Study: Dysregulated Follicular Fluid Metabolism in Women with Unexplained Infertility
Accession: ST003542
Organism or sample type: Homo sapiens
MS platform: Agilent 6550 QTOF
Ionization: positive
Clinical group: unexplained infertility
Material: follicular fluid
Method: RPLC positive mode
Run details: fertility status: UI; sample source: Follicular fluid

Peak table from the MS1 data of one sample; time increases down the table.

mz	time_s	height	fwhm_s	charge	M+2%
152.1044	251	3.9e3	20	-	-
492.2155	251	3.9e3	34	1	-
383.9321	251	3.8e3	15	-	-
133.0000	251	3.5e3	15	-	-
175.0138	251	3.1e3	30	-	-
420.0626	251	3.0e3	15	-	-
178.0323	251	2.9e3	15	-	-
173.0536	251	2.9e3	16	-	-
184.1295	251	2.7e3	30	-	-
402.0931	251	2.6e3	15	-	-
122.0579	251	2.6e3	38	-	-
217.0813	251	2.4e3	55	-	-
109.0494	251	1.9e3	26	-	-
131.0474	251	1.9e3	62	-	-
434.1300	251	1.8e3	15	-	-
514.2001	251	1.5e3	31	-	-
238.1416	251	1.5e3	47	-	-
150.0883	251	1.4e3	27	-	-
252.1400	251	1.4e3	41	-	-
567.2394	251	1.3e3	23	-	-
555.2386	251	1.2e3	49	-	-
444.1588	251	1.1e3	34	-	-
253.1161	251	1.1e3	23	-	-
502.1638	256	3.5e3	56	1	-
524.0383	256	2.9e3	15	-	-
788.3020	256	1.8e3	19	-	-
110.0947	259	1.2e4	15	-	-
388.1335	259	5.3e3	23	-	-
360.1944	259	4.0e3	15	-	-
336.1387	259	2.9e3	15	-	-
370.1238	259	2.2e3	15	-	-
716.2816	259	1.6e3	23	-	-
598.2535	259	1.4e3	35	-	-
211.1401	264	1.9e4	39	1	7
323.1650	264	1.7e4	19	1	-
345.1467	264	1.5e4	19	1	-
132.0992	264	1.1e4	19	-	-
210.1087	264	7.8e3	19	-	-
297.1503	264	4.7e3	15	-	-
368.2225	264	4.3e3	16	-	-
